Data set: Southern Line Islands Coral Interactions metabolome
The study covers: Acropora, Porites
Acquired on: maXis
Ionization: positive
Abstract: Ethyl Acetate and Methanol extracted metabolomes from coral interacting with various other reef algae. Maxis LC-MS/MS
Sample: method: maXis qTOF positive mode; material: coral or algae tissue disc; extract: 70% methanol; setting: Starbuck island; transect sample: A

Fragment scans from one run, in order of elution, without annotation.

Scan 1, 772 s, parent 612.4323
158.970	50
165.101	51
197.148	42
230.916	43
240.971	47
252.127	46
270.978	49
273.246	47
293.315	44
331.183	47
340.968	45
343.225	44
349.783	43
353.100	46
362.928	47
367.226	53
404.927	46
408.108	44
409.045	42
425.260	42
430.904	51
430.961	60
470.924	47
543.421	42
547.331	56
558.241	51
558.899	44
570.344	54
609.442	95
609.669	65
609.776	54
610.650	100

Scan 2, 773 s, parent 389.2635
120.992	45
125.021	36
144.985	32
159.118	33
176.085	32
177.040	41
184.087	65
195.052	48
209.080	38
219.095	35
233.178	36
247.058	34
249.153	52
249.181	38
256.106	36
259.125	42
265.138	39
273.153	35
279.155	35
294.014	33
295.946	37
298.794	38
303.159	34
303.186	38
311.210	53
315.162	32
329.161	46
329.244	53
331.175	46
341.192	32
342.193	35
347.208	32
365.207	44
387.207	100
387.231	56
387.271	43

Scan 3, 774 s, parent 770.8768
158.962	12
175.138	12
182.185	14
224.051	12
226.948	53
311.256	13
316.205	13
341.016	15
362.926	62
377.240	12
379.168	12
393.233	12
403.317	13
412.022	13
430.912	100
431.925	37
432.916	16
432.945	12
434.940	12
498.906	60
499.902	19
501.956	11
520.714	11
551.265	11
566.889	41
572.833	13
658.989	12
687.322	11
703.419	13
704.876	12
709.592	14
767.589	18
767.654	21
767.774	24
768.013	15
768.454	11

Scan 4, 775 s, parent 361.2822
90.975	30
158.964	100
163.071	26
176.968	23
179.104	30
180.992	22
191.071	38
194.092	30
205.077	19
209.118	17
222.992	27
223.093	23
223.129	23
226.942	30
241.846	22
249.206	35
254.160	27
261.179	30
262.219	16
275.161	21
275.197	23
291.128	17
301.140	15
302.179	15
303.128	31
303.153	24
303.180	32
304.238	15
305.155	31
305.207	23
331.176	24
345.216	41
358.095	19
359.182	30
359.222	50
359.279	23

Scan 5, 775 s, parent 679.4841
158.966	52
195.100	37
217.131	43
226.952	100
243.136	44
252.134	44
268.955	39
280.125	39
282.308	42
307.198	38
320.121	40
321.133	69
372.236	37
381.169	41
385.182	37
397.193	39
430.920	41
475.288	37
481.339	38
495.279	39
515.463	39
517.503	37
520.585	37
524.536	39
543.215	37
545.839	43
552.317	41
563.322	38
607.391	49
608.392	39
609.392	38
662.324	39
662.698	38
663.444	57
677.443	79
677.759	39

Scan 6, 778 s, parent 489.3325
158.962	15
193.084	13
209.112	13
216.925	18
219.104	14
226.950	26
233.114	13
235.130	17
242.038	15
245.109	14
247.196	12
261.115	13
262.984	12
277.085	14
287.043	12
319.213	13
321.155	13
321.233	14
335.186	14
350.270	13
371.264	15
375.321	17
378.893	12
401.365	15
420.207	14
421.133	16
427.208	13
428.208	13
428.785	12
431.379	15
456.269	13
473.353	12
487.256	18
487.320	34
487.417	100

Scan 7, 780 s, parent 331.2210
61.907	46
107.969	28
108.091	72
111.114	40
121.102	51
137.098	30
150.059	46
151.857	31
186.215	42
203.100	40
205.116	32
219.139	21
222.146	33
233.090	51
235.133	25
240.264	39
248.117	28
252.760	29
258.116	30
263.093	25
275.114	37
288.140	47
317.168	37
327.938	21
329.184	100

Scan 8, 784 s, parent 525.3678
98.066	52
171.108	51
181.123	62
219.143	68
221.180	51
226.256	57
237.085	52
238.113	57
252.966	71
254.151	59
277.176	49
282.318	49
311.804	49
318.166	50
324.979	52
329.238	100
335.180	50
389.210	54
448.464	55
453.201	62
455.246	50
463.423	71
467.524	51
474.315	64
482.270	55
490.324	55
495.822	49
506.341	51
507.309	51
515.717	56
522.320	86
522.598	76
523.252	51
523.293	51
523.601	52

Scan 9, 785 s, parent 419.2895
79.004	21
90.973	23
107.049	25
125.063	22
147.078	25
158.967	27
172.075	25
181.056	24
195.066	29
207.131	23
217.072	25
221.117	26
221.159	26
226.952	32
233.069	23
251.121	29
283.151	32
289.137	29
291.837	31
324.150	22
325.219	25
329.201	25
330.317	22
331.153	29
349.179	22
349.243	28
360.226	30
361.277	33
364.268	25
371.229	29
375.163	30
387.232	24
417.223	47
417.253	77
417.297	100
417.372	23

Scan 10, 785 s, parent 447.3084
123.046	47
158.964	34
173.022	48
175.953	33
211.867	32
218.077	31
219.162	43
235.135	35
243.142	33
244.061	31
249.178	32
287.124	36
293.142	48
306.170	33
314.145	40
316.272	39
333.170	32
333.210	40
334.283	38
341.185	44
343.239	32
344.177	35
361.272	36
373.119	35
375.340	38
379.214	40
381.166	32
387.214	44
399.234	79
429.308	33
431.306	40
445.249	65
445.264	90
445.324	97
445.361	100
445.445	37

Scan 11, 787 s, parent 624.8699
158.962	15
186.124	22
189.087	17
200.948	17
202.988	15
216.922	24
218.925	26
218.996	14
226.953	100
235.131	15
270.986	19
274.126	16
276.944	15
283.154	18
284.957	17
294.951	19
336.220	14
349.196	14
352.913	28
362.931	27
363.932	14
367.181	14
397.171	15
464.513	14
481.166	15
487.148	17
489.338	14
491.255	15
520.587	21
522.593	14
541.539	15
561.440	15
563.215	14
590.872	14
621.426	23
622.422	33

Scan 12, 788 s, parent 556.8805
90.977	14
111.012	14
140.960	21
158.965	30
179.067	13
181.089	17
196.047	15
198.050	17
216.919	32
226.950	100
227.960	27
245.043	18
259.171	13
278.101	15
279.164	16
284.971	13
287.122	13
289.101	16
298.923	15
301.136	13
314.160	15
325.141	15
347.257	24
361.279	16
366.915	13
377.211	14
387.136	13
436.083	20
458.151	13
492.337	15
493.295	14
512.627	16
526.349	13
554.333	25
554.369	41
554.867	31

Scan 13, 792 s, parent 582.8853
106.949	51
117.120	45
120.014	25
122.918	25
174.937	55
195.091	35
209.078	27
226.951	44
228.952	27
242.924	100
243.937	25
245.937	27
255.842	27
260.887	34
271.144	27
278.196	25
280.869	26
293.148	27
326.876	26
333.134	27
335.216	26
343.137	29
354.200	34
424.194	33
465.773	27
467.303	47
486.417	27
499.288	31
523.256	26
526.324	31
538.840	29
540.833	29
579.449	31
581.089	27
581.321	29
581.363	38

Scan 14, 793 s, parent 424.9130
87.112	45
90.988	43
98.972	38
112.094	32
137.094	28
140.985	39
164.937	38
183.057	33
184.068	40
201.117	31
201.877	42
204.931	40
209.058	29
211.028	38
220.934	100
224.099	46
225.062	38
232.929	66
240.058	38
247.031	33
250.934	35
251.120	31
252.124	36
258.936	38
263.119	38
271.131	43
272.122	34
288.920	41
300.911	35
330.843	39
370.138	43
388.287	32
402.994	35
414.745	32
422.216	30
423.362	40

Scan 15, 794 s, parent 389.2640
115.077	76
127.007	50
158.922	57
160.923	76
169.019	53
170.926	59
203.067	59
205.082	50
205.878	66
216.935	47
218.050	41
221.121	40
221.855	43
225.140	49
230.898	53
232.932	47
236.924	66
236.981	51
239.038	50
265.109	53
266.936	53
279.153	65
285.094	44
289.127	59
291.165	62
295.152	43
319.929	22
323.159	49
330.191	100
344.137	65
345.186	88
359.245	47
361.270	47
369.246	69
381.159	41
387.252	46

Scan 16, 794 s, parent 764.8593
158.962	34
192.902	38
226.957	32
232.128	42
267.154	32
270.977	29
279.163	39
288.920	100
289.923	31
290.221	30
300.904	31
304.905	36
350.889	40
356.908	45
416.307	32
418.882	72
424.907	31
488.870	30
490.830	32
492.984	41
497.045	30
503.040	33
518.794	32
523.292	44
554.851	33
558.819	37
564.797	33
570.786	37
573.181	36
621.726	47
623.093	33
629.104	33
633.750	32
649.773	32
657.396	31
683.357	34

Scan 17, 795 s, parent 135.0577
80.012	5
103.055	33
106.067	26
107.071	23
118.055	30
120.083	32
121.087	100

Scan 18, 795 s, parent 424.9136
123.083	22
130.155	26
159.106	22
160.121	26
167.104	23
179.109	24
195.108	29
203.007	26
208.092	24
214.918	95
220.931	49
232.930	100
234.960	23
250.936	48
251.941	26
255.021	22
268.917	22
273.960	22
287.208	28
288.728	29
288.922	35
292.923	22
297.063	23
307.196	22
313.211	22
317.864	28
325.819	26
339.031	27
344.873	27
350.899	26
353.163	28
354.837	23
358.868	30
380.891	45
405.298	22
423.166	31

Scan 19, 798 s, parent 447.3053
127.077	95
134.083	65
136.998	63
158.928	53
161.027	70
161.100	88
165.091	72
173.051	54
195.100	53
197.129	70
202.863	100
206.047	63
214.914	54
225.105	60
232.924	56
236.910	68
249.103	68
257.047	58
259.808	89
260.068	67
262.861	70
263.174	72
295.149	58
298.939	95
329.191	63
330.130	56
331.216	65
356.846	63
359.147	74
360.261	58
375.129	70
393.012	82
400.867	56
402.790	77
404.934	96
445.330	84

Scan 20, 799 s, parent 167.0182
84.965	35
102.958	10
105.948	42
110.010	45
116.968	34
117.964	24
120.060	35
123.013	39
124.079	40
125.988	100
128.016	40
137.182	11
138.100	25
143.995	36
149.028	38

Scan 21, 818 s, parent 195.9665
116.929	24
120.952	45
133.897	13
136.970	21
138.963	41
139.966	25
148.947	20
154.936	19
156.961	100
156.986	26
169.081	19
174.982	61

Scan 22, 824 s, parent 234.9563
91.968	33
101.950	27
113.965	50
125.001	26
125.839	8
132.088	45
135.051	34
135.924	29
136.919	100
150.965	35
154.935	33
165.900	34
166.079	28
166.963	24
168.922	32
172.865	37
178.906	38
179.114	58
180.992	18
181.919	28
183.907	21
185.044	35
185.914	24
188.034	22
194.905	24
195.962	40
198.932	31
212.955	26
216.941	27
217.936	28
222.217	19
223.233	24
224.170	12

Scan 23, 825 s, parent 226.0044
54.978	32
96.937	51
96.968	25
100.932	28
100.956	28
104.960	35
113.937	21
116.924	34
116.970	27
118.942	28
120.951	48
122.951	34
126.973	28
128.946	25
133.945	23
138.962	63
140.947	17
144.971	31
150.152	30
154.955	21
156.974	100
158.985	22
159.038	24
160.905	23
161.899	30
162.934	28
165.067	26
174.984	77
180.048	26
184.971	56
185.968	34
194.920	21
205.904	34
220.878	21

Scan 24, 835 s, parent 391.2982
149.021	100
179.066	26
181.096	22
181.901	34
207.034	24
214.891	24
221.121	24
244.930	24
278.177	24
282.890	28
322.322	31
331.890	20
332.855	23
338.851	26
343.203	15
350.874	33
372.908	12
389.249	18
